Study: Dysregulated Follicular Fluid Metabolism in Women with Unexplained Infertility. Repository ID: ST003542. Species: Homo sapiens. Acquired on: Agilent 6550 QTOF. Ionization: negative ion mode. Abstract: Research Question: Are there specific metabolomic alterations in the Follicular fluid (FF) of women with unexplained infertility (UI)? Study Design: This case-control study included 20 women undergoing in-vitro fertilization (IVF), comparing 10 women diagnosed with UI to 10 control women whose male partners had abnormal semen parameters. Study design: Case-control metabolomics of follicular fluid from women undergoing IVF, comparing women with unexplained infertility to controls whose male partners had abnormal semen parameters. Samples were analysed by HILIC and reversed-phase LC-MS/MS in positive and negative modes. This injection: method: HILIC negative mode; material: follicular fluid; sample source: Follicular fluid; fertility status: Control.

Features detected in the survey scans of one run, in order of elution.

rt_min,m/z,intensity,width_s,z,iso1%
2.84,297.237,7.3e3,27,1,19
2.84,299.253,6.8e3,27,-,-
2.84,478.285,2.8e3,85,-,-
2.84,494.317,2.8e3,83,1,34
2.84,395.182,2.2e3,32,-,-
2.84,598.278,1.9e3,66,-,-
2.93,530.294,3.2e5,69,1,23
2.93,480.302,2.2e5,69,1,23
2.93,255.227,9.4e3,84,1,21
2.93,271.222,4.5e3,45,-,-
2.93,443.272,3.1e3,50,-,-
2.93,618.277,2.7e3,92,-,-
2.99,367.151,2.9e4,34,1,20
2.99,608.308,1.9e3,41,-,-
2.99,466.290,1.9e3,63,-,-
2.99,466.320,1.7e3,61,-,-
3.07,339.193,8.9e3,113,1,23
3.07,604.224,2.6e3,85,-,-
3.07,612.250,2.1e3,85,-,-
3.07,606.222,2.1e3,81,-,-
3.13,325.177,1.3e4,47,1,20
3.13,588.251,1.3e4,85,1,32
3.13,112.982,1.2e4,43,-,-
3.13,738.935,7.9e3,28,-,-
3.13,614.258,2.5e3,84,-,-
3.13,858.652,2.5e3,32,-,-
3.13,452.269,2.2e3,67,-,-
3.13,986.742,1.6e3,41,-,-
3.13,592.246,1.6e3,81,-,-
3.24,311.162,1.3e4,43,1,18
3.24,369.166,1.3e4,32,1,25
3.24,431.309,5.2e3,35,1,31
3.24,126.901,2.2e3,48,-,-
3.24,502.262,2.0e3,75,-,-
3.24,516.279,1.9e3,37,-,-
3.24,630.952,1.7e3,22,-,-
3.30,599.517,4.6e3,108,-,-
3.30,297.146,4.1e3,39,-,-
3.30,279.032,3.3e3,29,-,-
3.30,988.757,2.0e3,38,1,50
3.30,467.291,1.6e3,51,-,-
3.40,265.142,1.2e4,137,-,-
3.40,648.205,2.0e3,80,-,-
3.40,572.489,1.8e3,118,-,-
3.47,274.046,3.9e3,102,-,-
3.47,445.324,3.3e3,39,-,-
3.47,529.242,2.8e3,121,-,-
3.47,646.210,2.2e3,80,-,-
3.47,573.484,1.9e3,111,-,-
3.47,276.042,1.7e3,99,-,-
3.47,601.517,1.6e3,122,-,-
3.47,353.137,1.6e3,107,-,-
3.57,134.891,3.3e3,102,-,-
3.57,347.079,2.5e3,104,-,-
3.64,345.082,6.2e3,104,-,-
3.64,425.298,5.7e3,29,1,33
3.64,539.422,2.9e3,84,1,39
3.72,173.041,4.5e3,116,-,-
3.72,416.118,2.7e3,104,-,-
3.72,397.199,2.4e3,39,-,-
3.72,600.521,1.8e3,135,-,-
3.80,165.015,3.3e4,39,1,9
3.80,121.026,2.9e4,39,1,7
3.89,688.939,7.8e3,29,-,-
3.89,896.569,1.8e3,47,-,-
3.89,149.990,1.6e3,102,-,-
3.96,266.145,1.9e3,130,-,-
4.04,248.968,3.1e5,113,1,2
4.12,796.625,3.0e3,55,-,-
4.19,845.619,8.3e4,23,1,48
4.19,473.273,8.3e3,28,1,32
4.19,905.585,8.1e3,42,1,54
4.19,903.573,4.1e3,29,1,52
4.19,353.193,2.1e3,160,-,-
4.28,847.633,2.1e5,23,1,45
4.28,819.602,4.4e4,23,1,48
4.28,855.646,2.9e4,27,1,50
4.28,797.640,1.8e4,28,1,43
4.28,763.537,1.1e4,27,-,-
4.28,833.616,1.1e4,28,1,47
4.28,817.581,6.3e3,25,1,68
4.28,769.605,5.3e3,33,1,52
4.28,861.647,4.3e3,37,1,60
4.28,771.624,3.4e3,32,1,42
4.28,807.592,3.0e3,32,1,50
4.28,874.648,3.0e3,18,-,-
4.28,877.555,2.5e3,34,1,52
4.28,915.612,1.9e3,25,-,-
4.37,857.663,7.1e4,32,1,46
4.37,735.510,2.3e4,23,1,44
4.37,765.549,2.0e4,23,-,-
4.37,829.630,1.7e4,27,1,52
4.37,793.579,1.4e4,23,-,-
4.37,746.504,1.3e4,28,-,-
4.37,831.640,1.1e4,23,1,44
4.37,271.222,1.1e4,19,-,-
4.37,774.535,1.0e4,23,-,-
4.37,803.610,8.5e3,28,1,42
4.37,776.547,7.3e3,28,1,43
4.37,773.560,7.2e3,23,-,-
